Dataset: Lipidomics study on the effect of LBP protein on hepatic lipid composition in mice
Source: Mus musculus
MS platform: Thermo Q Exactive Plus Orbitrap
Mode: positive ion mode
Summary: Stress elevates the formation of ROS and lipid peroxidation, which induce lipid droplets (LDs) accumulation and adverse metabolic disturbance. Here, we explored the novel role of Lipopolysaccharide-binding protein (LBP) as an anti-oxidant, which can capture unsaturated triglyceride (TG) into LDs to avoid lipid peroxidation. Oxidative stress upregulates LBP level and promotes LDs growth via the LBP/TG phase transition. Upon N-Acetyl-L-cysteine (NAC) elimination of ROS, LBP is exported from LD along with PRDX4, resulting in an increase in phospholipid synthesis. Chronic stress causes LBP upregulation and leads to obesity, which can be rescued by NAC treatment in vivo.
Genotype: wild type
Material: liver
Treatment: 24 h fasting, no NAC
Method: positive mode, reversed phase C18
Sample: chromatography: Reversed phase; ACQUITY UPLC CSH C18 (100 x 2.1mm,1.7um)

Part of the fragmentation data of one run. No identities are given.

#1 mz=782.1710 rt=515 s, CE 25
(184.073; 1000)
(86.097; 41)
(125.000; 25)

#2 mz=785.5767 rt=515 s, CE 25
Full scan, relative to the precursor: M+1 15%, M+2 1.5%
(184.073; 1000)
(185.076; 349)
(186.077; 249)
(785.578; 67)
(86.097; 52)
(187.081; 29)
(125.000; 27)
(87.100; 15)

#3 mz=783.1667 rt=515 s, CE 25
(184.073; 1000)
(86.097; 69)
(125.000; 37)
(185.076; 22)

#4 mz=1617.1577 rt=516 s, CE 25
(184.073; 1000)
(185.076; 129)
(783.571; 55)
(834.593; 53)
(86.097; 45)
(833.588; 40)
(186.077; 38)
(782.569; 38)
(1617.158; 33)
(784.573; 32)
(835.599; 28)
(125.000; 22)
(198.089; 17)
(832.583; 14)

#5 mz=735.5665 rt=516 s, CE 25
(184.073; 1000)
(185.077; 384)
(186.077; 314)
(735.564; 74)
(386.277; 50)
(86.097; 48)
(187.081; 36)
(385.273; 36)
(125.000; 24)
(87.100; 17)
(301.235; 12)

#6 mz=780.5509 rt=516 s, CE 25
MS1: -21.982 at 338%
(184.073; 1000)
(625.508; 194)
(86.097; 43)
(624.509; 32)
(125.000; 26)
(95.086; 18)
(639.527; 14)
(301.226; 13)
(623.501; 13)
(79.055; 13)
(131.085; 11)

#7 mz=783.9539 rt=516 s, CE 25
(184.073; 1000)
(185.076; 126)
(86.097; 46)
(125.000; 26)

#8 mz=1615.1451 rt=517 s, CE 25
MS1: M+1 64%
(184.073; 1000)
(833.587; 68)
(782.568; 66)
(783.572; 62)
(185.076; 60)
(832.584; 60)
(86.097; 53)
(1615.149; 35)
(198.089; 24)
(125.000; 21)
(104.107; 21)
(1224.311; 14)
(1223.815; 12)

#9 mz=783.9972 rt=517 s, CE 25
(184.073; 1000)
(185.076; 126)
(86.097; 46)
(125.000; 24)

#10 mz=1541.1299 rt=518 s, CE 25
(184.073; 1000)
(758.568; 64)
(185.076; 64)
(783.571; 62)
(782.568; 60)
(759.571; 59)
(1541.130; 45)
(86.097; 38)
(198.089; 17)
(125.000; 17)

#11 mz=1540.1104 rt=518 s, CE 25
(184.073; 1000)
(758.568; 116)
(782.568; 113)
(1540.129; 45)
(86.097; 38)
(198.089; 17)
(125.000; 16)
(184.112; 10)

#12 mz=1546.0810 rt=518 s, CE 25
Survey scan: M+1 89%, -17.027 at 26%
(184.073; 1000)
(782.567; 244)
(86.097; 29)
(125.000; 17)

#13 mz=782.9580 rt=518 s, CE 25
(184.073; 1000)
(86.097; 47)
(125.000; 25)

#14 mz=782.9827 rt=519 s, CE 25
(184.073; 1000)
(86.097; 46)
(125.000; 26)

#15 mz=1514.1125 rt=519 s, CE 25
(184.073; 1000)
(782.568; 127)
(732.553; 125)
(1514.115; 46)
(86.097; 36)
(198.089; 19)
(125.000; 15)

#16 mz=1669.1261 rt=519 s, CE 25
(184.073; 1000)
(782.568; 114)
(783.571; 110)
(185.076; 59)
(86.097; 34)
(125.000; 19)

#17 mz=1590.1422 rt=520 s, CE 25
(184.073; 1000)
(808.583; 119)
(782.568; 116)
(86.097; 41)
(1590.146; 38)
(198.089; 18)
(125.000; 18)

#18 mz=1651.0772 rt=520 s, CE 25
(623.502; 1000)
(624.505; 831)
(95.086; 42)
(313.273; 39)
(81.070; 36)
(91.055; 31)
(131.085; 28)
(239.236; 27)
(93.070; 27)
(109.101; 26)
(119.086; 23)
(79.055; 22)
(105.070; 21)
(117.070; 21)

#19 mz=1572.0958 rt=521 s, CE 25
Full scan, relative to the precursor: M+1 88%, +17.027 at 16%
(184.073; 1000)
(808.583; 215)
(86.097; 33)
(125.000; 19)

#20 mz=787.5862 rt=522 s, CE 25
(184.073; 1000)
(646.488; 898)
(186.077; 662)
(185.076; 474)
(164.008; 319)
(744.464; 291)
(187.081; 213)
(120.966; 187)
(624.505; 165)
(576.506; 88)
(86.097; 71)
(645.487; 58)
(188.082; 56)
(301.224; 54)

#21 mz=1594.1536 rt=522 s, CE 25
(184.073; 1000)
(185.076; 212)
(186.077; 108)
(784.574; 56)
(810.589; 54)
(1594.159; 48)
(86.097; 45)
(809.587; 39)
(783.571; 39)
(785.577; 38)
(811.593; 37)
(125.000; 20)
(198.089; 17)
(812.594; 14)

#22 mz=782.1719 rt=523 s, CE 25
(184.073; 1000)
(86.097; 41)
(125.000; 22)

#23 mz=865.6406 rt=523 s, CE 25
(623.502; 1000)
(102.128; 999)
(313.273; 25)
(81.070; 21)
(95.086; 20)
(301.236; 20)
(241.094; 18)
(91.054; 18)
(131.086; 17)
(354.279; 16)
(385.273; 15)
(93.070; 15)
(239.236; 14)
(119.086; 13)

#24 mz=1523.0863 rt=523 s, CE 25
(184.073; 1000)
(758.568; 139)
(759.571; 131)
(185.076; 63)
(86.097; 28)
(125.000; 16)

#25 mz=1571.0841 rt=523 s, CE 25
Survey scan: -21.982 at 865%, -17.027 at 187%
(184.073; 1000)
(807.570; 118)
(806.568; 114)
(185.076; 62)
(86.097; 32)
(125.000; 20)

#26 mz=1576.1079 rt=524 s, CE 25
(184.073; 1000)
(185.076; 200)
(186.077; 100)
(810.590; 91)
(811.593; 71)
(809.587; 68)
(86.097; 34)
(808.584; 22)
(812.609; 21)
(125.000; 17)
(187.080; 11)

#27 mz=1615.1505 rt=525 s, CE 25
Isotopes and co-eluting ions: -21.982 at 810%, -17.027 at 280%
(184.073; 1000)
(185.076; 57)
(807.571; 49)
(808.583; 49)
(809.587; 46)
(806.568; 45)
(86.097; 43)
(1615.149; 33)
(125.000; 20)
(198.089; 16)
(782.568; 14)
(833.586; 14)
(832.586; 13)
(783.571; 12)

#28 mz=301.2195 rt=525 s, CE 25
(78.676; 1000)
(108.982; 941)
(94.172; 904)
(263.893; 840)
(85.819; 816)

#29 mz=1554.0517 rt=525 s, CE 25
(649.518; 1000)
(623.502; 958)
(650.521; 915)
(624.506; 795)
(95.085; 63)
(81.069; 51)
(91.055; 46)
(93.070; 43)
(131.085; 43)
(109.101; 40)
(354.278; 39)
(339.288; 35)
(79.054; 34)
(119.085; 34)

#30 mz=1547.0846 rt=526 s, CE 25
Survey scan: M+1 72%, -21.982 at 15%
(184.073; 1000)
(783.571; 147)
(782.568; 143)
(185.076; 61)
(86.097; 30)
(125.000; 17)
